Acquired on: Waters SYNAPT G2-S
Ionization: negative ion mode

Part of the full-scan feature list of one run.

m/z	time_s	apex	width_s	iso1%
365.226	326	2.0e2	23	-
806.351	329	3.2e2	235	-
281.104	329	2.6e2	26	-
286.143	329	2.3e2	35	-
145.941	329	2.2e2	90	-
413.221	329	2.2e2	26	-
489.283	329	1.9e2	29	-
695.420	332	5.1e2	15	-
136.873	332	2.6e2	26	-
323.162	332	2.5e2	46	-
196.068	332	2.4e2	241	-
169.095	335	3.2e2	24	-
310.927	335	2.9e2	70	-
270.211	335	2.8e2	37	-
209.090	335	2.5e2	44	-
257.214	335	2.2e2	66	-
333.201	335	2.2e2	200	-
142.990	335	2.2e2	26	-
429.138	335	2.0e2	35	-
285.133	338	2.8e2	43	-
792.457	338	2.6e2	40	-
381.187	338	2.6e2	18	-
277.182	338	2.5e2	32	-
741.444	341	5.4e2	29	-
168.038	341	3.0e2	270	-
210.046	341	2.2e2	23	-
727.339	341	1.9e2	46	-
176.968	341	1.8e2	32	-
341.153	341	1.8e2	32	-
758.444	344	5.3e2	17	-
1065.568	344	4.8e2	29	-
249.037	344	3.4e2	87	-
223.033	344	3.1e2	66	-
304.911	344	2.8e2	148	-
394.163	344	2.4e2	35	-
208.992	344	2.0e2	40	-
381.237	347	5.2e2	35	-
876.507	347	4.8e2	26	-
131.023	347	3.2e2	119	-
282.251	347	2.7e2	41	-
309.202	347	2.7e2	58	-
162.902	347	2.6e2	47	-
193.095	347	2.3e2	23	-
114.947	347	2.0e2	41	-
128.939	352	3.3e2	41	-
848.479	352	3.0e2	23	-
201.120	352	3.0e2	197	-
269.176	352	2.7e2	96	-
627.420	352	2.3e2	29	-
441.285	352	2.0e2	78	-
820.451	355	2.7e2	26	-
349.233	355	2.7e2	87	-
238.075	355	2.2e2	41	-
337.178	358	3.3e2	139	-
103.987	358	2.9e2	76	-
895.481	358	2.5e2	15	-
160.983	358	2.4e2	58	-
215.170	358	2.4e2	40	-
156.990	358	2.2e2	32	-
599.345	358	1.9e2	32	-
180.997	361	4.0e2	154	-
187.947	361	3.7e2	70	-
245.086	361	2.5e2	61	-
181.059	361	2.4e2	81	-
209.053	361	2.2e2	37	-
213.119	361	1.8e2	38	-
367.223	364	6.1e2	21	-
431.174	364	5.0e2	478	-
1017.618	364	4.6e2	58	-
474.267	364	3.8e2	107	-
503.296	364	3.6e2	180	-
351.177	364	3.6e2	87	-
239.071	364	3.5e2	32	-
449.275	364	3.1e2	72	-
250.148	364	3.1e2	191	-
365.147	364	3.1e2	136	-
432.180	364	2.8e2	116	-
295.154	364	2.8e2	58	-
93.046	364	2.5e2	38	-
469.265	364	2.3e2	20	-
398.219	364	2.2e2	26	-
209.099	364	2.2e2	40	-
731.389	364	2.1e2	26	-
283.967	364	1.7e2	26	-
134.905	367	4.4e2	160	-
505.332	367	4.0e2	157	-
627.415	367	3.3e2	46	-
187.049	367	2.9e2	81	-
243.971	367	2.6e2	38	-
263.132	367	2.2e2	43	-
197.162	367	2.1e2	61	-
166.041	367	2.0e2	44	-
225.153	367	1.9e2	32	-
313.167	370	6.0e2	38	-
331.117	370	2.7e2	183	-
118.978	370	2.2e2	40	-
210.047	370	2.1e2	20	-
806.349	373	2.9e2	32	-
499.340	373	2.6e2	24	-
378.146	373	2.4e2	38	-
612.357	376	4.4e2	248	-
655.379	376	3.9e2	67	-
131.023	376	3.3e2	26	-
257.215	376	2.7e2	35	-
299.185	376	2.6e2	99	-
239.096	376	2.6e2	35	-
287.222	376	2.4e2	67	-
659.361	381	5.8e2	131	-
217.116	381	3.6e2	72	-
669.412	381	2.8e2	38	-
186.121	381	2.7e2	335	-
424.163	381	2.5e2	119	-
267.198	381	2.2e2	32	-
333.202	381	2.2e2	17	-
281.140	384	2.9e2	52	-
309.204	384	2.7e2	32	-
180.999	384	2.5e2	26	-
224.061	384	2.4e2	32	-
351.182	384	2.4e2	26	-
124.051	384	2.0e2	20	-
353.135	387	4.0e2	241	-
245.987	387	3.3e2	32	-
569.306	387	3.3e2	251	-
281.105	387	3.0e2	35	-
285.170	387	2.8e2	23	-
212.917	387	2.7e2	67	-
367.206	387	2.4e2	58	-
208.994	387	2.3e2	26	-
349.197	390	4.2e2	151	-
313.173	390	3.7e2	18	-
310.147	390	2.8e2	29	-
136.873	390	2.5e2	21	-
287.149	390	2.3e2	18	-
565.292	390	2.2e2	23	-
810.475	393	3.4e2	12	-
223.139	393	2.8e2	93	-
354.143	393	2.7e2	29	-
197.999	393	2.4e2	49	-
961.528	396	5.4e2	18	-
425.349	396	4.1e2	125	-
283.154	396	2.7e2	159	-
187.950	396	2.2e2	37	-
152.045	396	2.0e2	15	-
327.186	399	6.1e2	20	-
616.316	399	4.4e2	183	-
860.476	399	3.7e2	29	-
726.337	399	3.5e2	286	-
171.111	399	3.1e2	63	-
342.195	399	3.0e2	58	-
103.988	399	2.8e2	23	-
263.167	399	2.8e2	84	-
279.127	399	2.6e2	29	-
1019.579	399	2.5e2	23	-
381.222	402	5.9e2	251	-
763.523	402	5.0e2	14	-
491.319	402	4.2e2	23	-
251.098	402	3.5e2	184	-
395.249	402	3.5e2	194	-
395.238	402	3.0e2	32	-
379.205	402	2.8e2	81	-
223.033	402	2.8e2	17	-
365.227	402	2.6e2	50	-
806.356	402	2.0e2	32	-
215.134	402	2.0e2	43	-
258.054	402	2.0e2	26	-
554.232	405	4.8e2	55	-
323.185	405	3.7e2	78	-
439.363	405	3.4e2	137	-
683.378	405	3.2e2	203	-
287.186	405	2.6e2	206	-
614.357	405	2.6e2	229	-
297.167	405	2.4e2	64	-
377.077	405	2.4e2	23	-
393.220	405	2.4e2	35	-
1043.594	410	6.1e2	23	-
843.489	410	4.2e2	14	-
793.442	410	3.7e2	23	-
818.453	410	3.6e2	254	-
167.116	410	3.0e2	177	-
485.258	410	2.8e2	96	-
571.316	410	2.8e2	367	-
627.418	410	2.5e2	14	-
545.287	410	2.5e2	38	-
323.152	410	2.3e2	32	-
473.286	410	2.3e2	61	-
243.183	410	2.2e2	55	-
169.095	413	2.0e2	41	-
305.175	413	2.0e2	26	-
888.382	416	5.5e2	14	-
492.340	416	5.3e2	55	46
285.243	416	3.1e2	29	-
425.349	416	2.6e2	107	-
298.129	416	2.4e2	38	-
968.589	416	2.1e2	78	-
815.449	419	4.7e2	12	-
165.029	419	4.0e2	101	-
746.461	419	3.5e2	12	-
640.413	419	3.5e2	110	-
249.118	419	3.2e2	128	-
429.139	419	2.8e2	81	-
465.154	419	2.6e2	49	-
285.132	419	2.3e2	18	-
1096.668	422	5.2e2	12	-
1082.655	422	5.2e2	12	-
387.103	422	5.2e2	55	-
194.055	422	5.1e2	113	-
337.163	422	3.8e2	293	-
377.152	422	3.6e2	165	-
419.242	422	3.6e2	12	-
285.170	422	3.1e2	40	-
572.316	422	2.8e2	37	-
617.320	422	2.6e2	35	-
239.068	422	2.6e2	32	-
570.314	422	2.5e2	26	-
655.388	422	2.4e2	46	-
469.263	422	2.4e2	21	-
691.491	422	2.4e2	29	-
498.285	422	2.3e2	18	-
686.387	425	4.2e2	145	-
600.342	425	3.7e2	277	-
225.154	425	3.6e2	49	-
131.023	425	3.2e2	26	-
772.436	425	2.6e2	26	-
365.228	425	2.5e2	61	-
323.120	425	2.3e2	38	-
489.282	428	2.9e2	23	-
223.139	428	2.7e2	47	-
197.998	428	2.7e2	55	-
115.000	428	2.3e2	44	-
313.235	431	3.8e2	215	-
431.180	431	3.6e2	44	-
475.154	431	3.4e2	116	-
136.874	431	3.0e2	20	-
1044.596	431	2.7e2	64	-
1017.615	431	2.5e2	32	-
821.492	431	2.3e2	12	-
134.057	431	2.0e2	29	-
1018.577	434	5.7e2	81	-
890.393	434	4.5e2	17	-
219.107	434	3.6e2	510	-
943.572	434	3.2e2	224	-
398.219	434	2.4e2	32	-
752.474	438	3.8e2	14	-
313.168	438	3.5e2	29	-
186.121	438	3.4e2	367	-
287.186	438	3.2e2	46	-
251.168	438	2.9e2	69	-
323.184	438	2.7e2	76	-
585.332	438	2.6e2	64	-
295.154	438	2.6e2	84	-
237.115	438	2.6e2	49	-
93.058	438	2.4e2	26	-
327.252	438	2.4e2	32	-
215.170	438	2.3e2	58	-
687.389	438	2.1e2	17	-
293.139	441	3.6e2	337	-
806.351	441	3.2e2	81	-
461.140	441	3.2e2	148	-
287.068	441	2.6e2	32	-
968.409	445	6.0e2	12	-
294.949	445	5.2e2	26	-
1031.491	445	5.0e2	84	-
963.573	445	4.8e2	84	-
864.386	445	4.8e2	20	-
187.948	445	3.6e2	70	-
384.150	445	3.6e2	434	-
412.180	445	3.5e2	20	-
101.946	445	3.1e2	84	-
660.358	445	3.1e2	242	-
295.179	445	2.9e2	84	-
835.422	445	2.8e2	20	-
281.176	448	3.4e2	226	-
243.200	448	3.3e2	23	-
251.023	448	3.1e2	47	-
614.358	448	2.8e2	35	-
473.289	448	2.8e2	96	-
552.471	448	2.5e2	64	-
570.315	448	2.4e2	18	-
479.352	448	2.4e2	29	-
193.106	448	2.3e2	29	-
600.345	448	2.2e2	26	-
351.176	451	3.7e2	151	-
505.317	451	3.7e2	46	-
641.336	451	3.5e2	273	-
309.204	451	3.1e2	215	-
697.434	451	3.0e2	160	-
378.145	451	2.8e2	41	-
699.448	451	2.4e2	12	-
187.142	451	2.4e2	23	-
278.143	451	2.4e2	26	-
298.130	451	2.3e2	21	-
617.319	451	2.1e2	15	-
293.210	451	2.0e2	23	-
858.463	454	4.8e2	18	-
598.471	454	3.8e2	163	-
697.442	454	3.3e2	41	-
684.386	454	3.1e2	145	-
185.090	454	2.8e2	136	-
243.183	454	2.5e2	20	-
193.096	457	2.7e2	121	-
279.125	457	2.0e2	26	-
499.341	460	2.0e2	29	-
825.431	463	5.8e2	20	-
258.054	463	2.8e2	84	-
168.039	463	2.7e2	81	-
835.423	463	2.7e2	52	-
337.179	463	2.6e2	58	-
277.182	463	2.5e2	44	-
717.430	463	2.3e2	26	-
196.069	463	2.1e2	20	-
189.940	467	2.6e2	55	-
226.805	467	2.5e2	32	-
323.160	467	2.4e2	75	-
310.145	467	2.3e2	49	-
298.128	467	2.2e2	69	-
357.154	470	3.2e2	49	-
162.902	470	3.1e2	102	-
249.810	470	3.0e2	29	-
151.049	470	2.1e2	58	-
143.999	470	1.7e2	23	-
245.986	473	3.4e2	87	-
341.137	473	2.8e2	52	-
242.085	473	2.7e2	75	-
367.276	473	1.8e2	12	-
313.162	476	5.3e2	311	-
126.915	476	3.9e2	84	-
385.185	476	3.0e2	75	-
397.320	476	2.7e2	104	-
410.150	476	2.2e2	18	-
466.289	480	3.4e2	87	-
792.487	480	2.7e2	15	-
144.933	480	2.6e2	52	-
424.162	480	2.4e2	44	-
310.927	480	2.3e2	81	-
666.018	480	2.1e2	21	-
267.159	483	3.8e2	446	-
212.916	483	3.1e2	52	-
367.206	483	2.8e2	136	-
202.036	483	2.8e2	38	-
385.178	483	2.8e2	46	-
378.147	483	2.4e2	32	-
251.133	483	2.3e2	26	-
377.149	483	2.1e2	29	-
413.222	483	1.8e2	21	-
963.574	486	4.9e2	78	-
305.246	486	4.1e2	23	-
394.164	486	3.4e2	67	-
257.044	486	3.3e2	194	-
703.467	486	3.0e2	20	-
826.432	486	2.8e2	20	-
328.179	486	2.8e2	29	-
187.049	486	2.8e2	32	-
202.001	486	2.8e2	84	-
245.088	486	2.7e2	55	-
275.090	486	2.7e2	90	-
1032.494	486	2.5e2	52	-
433.175	486	2.2e2	47	-
229.149	486	2.1e2	21	-
725.468	489	3.7e2	29	-
371.235	489	3.2e2	41	-
461.141	489	2.8e2	70	-
103.988	489	2.8e2	70	-
588.443	489	2.6e2	61	-
199.104	489	2.0e2	26	-
119.987	492	4.4e2	183	-
453.377	492	3.4e2	142	-
167.115	492	3.0e2	90	-
255.066	492	2.9e2	46	-
249.037	492	2.6e2	23	-
281.140	492	2.5e2	41	-
401.112	492	2.5e2	23	-
1043.591	492	2.5e2	14	-
432.182	492	2.4e2	73	-
251.168	492	2.4e2	32	-
267.125	492	2.4e2	40	-
243.971	492	2.0e2	52	-
311.219	496	4.1e2	221	-
412.179	496	3.2e2	49	-
256.238	496	2.9e2	222	-
333.202	496	2.0e2	23	-
465.152	496	2.0e2	23	-
195.037	499	2.9e2	26	-
166.042	499	2.4e2	23	-
263.167	499	2.1e2	20	-
287.186	499	2.0e2	23	-
225.154	499	1.9e2	15	-
136.902	499	1.6e2	29	-
770.494	502	4.1e2	18	-
128.939	502	3.0e2	52	-
327.122	502	2.9e2	52	-
345.185	502	2.8e2	17	-
379.206	502	2.4e2	58	-
408.177	502	2.4e2	61	-
215.134	502	2.1e2	18	-
751.478	505	3.4e2	18	-
774.488	508	5.2e2	12	-
313.173	508	3.1e2	23	-
115.000	511	3.4e2	334	-
365.145	511	3.0e2	72	-
339.173	511	3.0e2	29	-
